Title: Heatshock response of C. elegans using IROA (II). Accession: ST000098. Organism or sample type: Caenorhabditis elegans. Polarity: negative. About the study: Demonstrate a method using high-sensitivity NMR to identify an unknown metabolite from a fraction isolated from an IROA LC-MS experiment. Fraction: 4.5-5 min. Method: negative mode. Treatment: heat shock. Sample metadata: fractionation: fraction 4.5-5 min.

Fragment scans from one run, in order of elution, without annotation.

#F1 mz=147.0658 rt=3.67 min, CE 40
(147.066, 41)
(123.946, 118)
(121.029, 34)
(119.915, 115)
(118.966, 485)
(105.936, 127)
(103.921, 215)
(102.949, 655)
(90.972, 83)
(88.926, 32)
(87.925, 999)
(87.009, 34)
(61.988, 168)
(60.017, 37)
(59.013, 427)
(57.034, 34)

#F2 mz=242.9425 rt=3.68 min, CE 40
(174.956, 212)
(147.964, 23)
(146.961, 999)
(118.966, 71)
(111.028, 25)
(110.025, 90)

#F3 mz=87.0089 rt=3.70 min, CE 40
(87.009, 999)
(84.985, 156)
(60.993, 397)
(52.976, 74)
(52.048, 77)

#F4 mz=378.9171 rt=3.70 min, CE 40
(175.958, 22)
(174.956, 999)
(146.961, 491)
(96.970, 116)
(78.959, 175)

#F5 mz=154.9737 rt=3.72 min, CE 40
(154.974, 74)
(110.984, 999)
(108.989, 85)
(89.025, 36)
(66.994, 255)
(64.999, 35)

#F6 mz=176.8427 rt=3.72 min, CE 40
(176.843, 279)
(147.965, 44)
(146.961, 999)
(133.953, 29)
(118.966, 505)

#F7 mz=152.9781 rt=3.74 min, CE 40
(152.978, 23)
(125.001, 50)
(111.058, 20)
(110.984, 999)
(108.989, 380)
(78.959, 84)
(66.994, 230)
(64.999, 116)

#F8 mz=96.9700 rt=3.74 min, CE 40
(96.970, 165)
(78.959, 999)

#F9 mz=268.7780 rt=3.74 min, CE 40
(268.778, 238)
(135.051, 42)
(134.047, 34)
(126.905, 999)

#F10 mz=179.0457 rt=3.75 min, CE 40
(160.946, 47)
(158.950, 74)
(150.954, 111)
(136.983, 999)
(136.910, 23)
(135.056, 42)
(134.987, 75)
(122.959, 64)
(112.986, 187)
(108.065, 40)
(107.062, 133)
(92.994, 665)
(92.920, 94)
(90.999, 47)
(86.987, 32)
(68.996, 38)

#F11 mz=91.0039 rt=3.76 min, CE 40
(89.025, 999)
(84.652, 68)
(65.309, 60)
(65.014, 60)
(61.424, 65)
(60.264, 58)
(55.569, 67)
(53.734, 77)
(51.504, 57)

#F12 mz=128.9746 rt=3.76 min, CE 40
(128.975, 172)
(126.905, 154)
(102.989, 29)
(85.030, 41)
(84.985, 999)
(83.051, 32)
(82.989, 148)
(61.988, 301)

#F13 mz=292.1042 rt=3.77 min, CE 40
(156.065, 245)
(155.059, 999)
(154.055, 209)
(139.038, 30)
(138.032, 156)
(137.029, 34)
(112.034, 28)
(111.050, 22)

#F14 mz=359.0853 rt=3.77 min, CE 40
(292.119, 69)
(291.114, 31)
(221.004, 21)
(200.022, 42)
(199.019, 23)
(168.005, 71)
(167.001, 23)
(156.065, 175)
(155.059, 999)
(154.055, 244)
(153.052, 25)
(140.048, 67)
(138.032, 43)
(135.051, 61)
(134.047, 265)
(126.905, 29)
(110.985, 161)
(96.970, 25)
(89.025, 25)
(78.959, 113)

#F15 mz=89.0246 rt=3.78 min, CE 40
(89.025, 999)
(87.009, 18)
(71.013, 15)
(60.993, 91)

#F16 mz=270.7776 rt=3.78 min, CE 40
(270.777, 60)
(269.080, 78)
(140.048, 384)
(139.044, 288)
(138.042, 204)
(137.040, 775)
(136.035, 999)
(135.031, 500)
(126.905, 220)

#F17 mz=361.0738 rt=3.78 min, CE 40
(293.124, 22)
(292.117, 65)
(200.022, 473)
(199.019, 126)
(198.015, 20)
(168.005, 60)
(156.065, 306)
(155.059, 999)
(154.056, 134)
(141.054, 27)
(140.048, 222)
(140.010, 28)
(139.044, 70)
(138.032, 67)
(135.051, 70)
(134.047, 151)
(126.905, 95)
(110.985, 141)
(100.981, 23)
(96.970, 81)
(96.961, 21)
(84.009, 46)
(78.959, 124)
(61.988, 44)

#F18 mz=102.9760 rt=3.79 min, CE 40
(102.976, 999)
(87.926, 11)
(73.029, 11)
(59.013, 18)
(57.034, 30)

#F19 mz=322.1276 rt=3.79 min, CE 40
(277.106, 36)
(174.956, 23)
(169.046, 37)
(168.042, 22)
(152.102, 25)
(146.961, 77)
(141.054, 117)
(140.048, 999)
(139.063, 93)
(139.045, 302)
(138.041, 37)
(96.039, 27)

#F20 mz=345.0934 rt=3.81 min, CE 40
(278.112, 35)
(277.106, 192)
(276.103, 100)
(141.054, 193)
(140.048, 999)
(139.044, 228)

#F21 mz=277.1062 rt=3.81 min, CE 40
(277.107, 35)
(141.054, 194)
(140.048, 999)
(139.044, 206)

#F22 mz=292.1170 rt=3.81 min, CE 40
(156.065, 231)
(155.059, 999)
(154.055, 190)
(139.038, 39)
(138.032, 160)
(137.028, 33)
(130.044, 21)
(112.985, 24)
(112.034, 24)
(98.025, 24)
(68.996, 23)

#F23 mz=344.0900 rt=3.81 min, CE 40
(278.112, 20)
(277.106, 199)
(276.103, 97)
(275.099, 40)
(141.054, 131)
(140.048, 999)
(139.044, 279)
(138.041, 25)
(78.959, 20)

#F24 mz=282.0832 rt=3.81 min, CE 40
(152.051, 51)
(151.046, 370)
(150.042, 999)
(134.020, 54)
(133.015, 118)
(108.021, 25)
(107.037, 21)

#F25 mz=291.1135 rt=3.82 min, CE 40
(159.083, 28)
(156.065, 176)
(155.059, 999)
(154.055, 278)
(142.051, 49)
(138.032, 135)
(137.029, 38)
(112.986, 39)
(98.025, 93)
(68.996, 30)

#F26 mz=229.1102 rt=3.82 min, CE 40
(184.950, 30)
(167.110, 999)
(166.107, 538)
(165.103, 122)
(154.075, 38)
(153.075, 22)

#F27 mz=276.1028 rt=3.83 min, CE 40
(141.054, 121)
(140.048, 999)
(139.044, 277)
(138.041, 22)

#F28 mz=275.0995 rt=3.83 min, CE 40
(155.058, 32)
(141.054, 63)
(140.048, 999)
(139.044, 343)
(138.041, 42)

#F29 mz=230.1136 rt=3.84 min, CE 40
(186.073, 28)
(184.950, 41)
(167.110, 999)
(166.107, 477)
(165.104, 46)
(156.955, 27)
(154.075, 32)
(153.076, 23)
(140.960, 26)
(99.926, 23)

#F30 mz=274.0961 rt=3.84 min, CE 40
(155.058, 123)
(154.055, 34)
(141.054, 64)
(140.048, 999)
(139.044, 810)
(138.041, 161)
(126.905, 109)

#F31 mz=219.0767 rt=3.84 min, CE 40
(185.069, 28)
(180.052, 21)
(159.083, 83)
(158.080, 539)
(157.077, 999)
(146.048, 31)
(144.045, 27)

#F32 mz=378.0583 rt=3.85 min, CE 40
(181.056, 50)
(180.052, 135)
(174.956, 98)
(146.961, 47)
(146.082, 23)
(96.970, 999)
(78.959, 309)

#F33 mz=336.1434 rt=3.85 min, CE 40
(336.144, 547)
(334.137, 73)
(268.076, 40)
(267.072, 57)
(229.059, 414)
(228.055, 141)
(200.061, 370)
(199.057, 114)
(183.035, 58)
(180.052, 22)
(136.035, 100)
(135.031, 313)
(128.010, 45)
(126.014, 999)
(125.010, 107)
(112.986, 37)
(108.987, 150)
(102.949, 23)
(80.965, 61)
(79.957, 80)
(78.959, 111)

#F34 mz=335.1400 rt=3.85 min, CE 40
(335.140, 500)
(333.133, 24)
(268.077, 55)
(267.070, 80)
(258.057, 48)
(229.059, 432)
(228.056, 189)
(227.052, 55)
(200.061, 403)
(199.057, 189)
(198.055, 44)
(186.073, 64)
(183.034, 94)
(182.031, 24)
(152.103, 36)
(136.035, 106)
(135.031, 332)
(126.979, 27)
(126.014, 999)
(125.011, 192)
(112.986, 25)
(108.988, 147)
(102.949, 43)
(80.966, 65)
(79.958, 62)
(78.959, 99)

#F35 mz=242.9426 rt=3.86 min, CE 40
(189.008, 25)
(186.072, 35)
(185.069, 21)
(174.956, 213)
(147.964, 29)
(146.961, 999)
(118.966, 62)
(61.988, 49)

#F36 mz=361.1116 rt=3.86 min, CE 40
(252.101, 35)
(251.096, 180)
(218.114, 116)
(217.109, 614)
(206.075, 46)
(189.114, 76)
(181.056, 353)
(180.052, 999)
(174.955, 35)
(172.087, 32)
(165.078, 157)
(164.029, 33)
(163.026, 121)
(159.036, 45)
(156.043, 63)
(137.047, 39)
(137.035, 37)
(136.033, 27)
(135.031, 167)
(131.039, 37)
(130.033, 238)
(129.025, 208)
(126.905, 110)
(100.023, 43)
(98.956, 30)
(96.961, 830)
(78.959, 60)

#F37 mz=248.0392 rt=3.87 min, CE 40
(182.060, 31)
(181.056, 356)
(180.052, 999)
(165.029, 36)
(164.029, 45)
(163.026, 145)
(150.953, 34)
(137.046, 46)
(136.035, 47)
(135.031, 194)
(112.986, 290)
(61.988, 64)

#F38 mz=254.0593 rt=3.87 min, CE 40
(186.072, 999)
(185.069, 310)
(170.046, 27)
(169.046, 159)
(168.042, 55)
(142.063, 47)
(140.048, 217)
(139.044, 61)
(78.959, 21)

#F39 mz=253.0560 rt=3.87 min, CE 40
(186.072, 999)
(185.069, 347)
(184.065, 51)
(170.045, 37)
(169.046, 142)
(168.043, 57)
(142.063, 51)
(140.048, 199)
(139.044, 65)
(135.031, 34)

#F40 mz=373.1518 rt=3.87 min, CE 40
(352.071, 26)
(315.233, 31)
(280.194, 23)
(261.080, 32)
(249.210, 28)
(186.072, 624)
(185.069, 197)
(180.006, 26)
(179.002, 310)
(174.956, 999)
(169.046, 60)
(168.042, 28)
(163.007, 32)
(152.101, 28)
(151.099, 44)
(146.961, 736)
(143.055, 152)
(142.063, 40)
(142.053, 51)
(140.048, 127)
(139.044, 51)
(112.986, 165)
(110.985, 124)
(103.921, 27)
(96.970, 116)
(80.965, 282)
(79.957, 175)
(78.959, 180)
(70.048, 24)
(68.996, 87)
(61.988, 39)
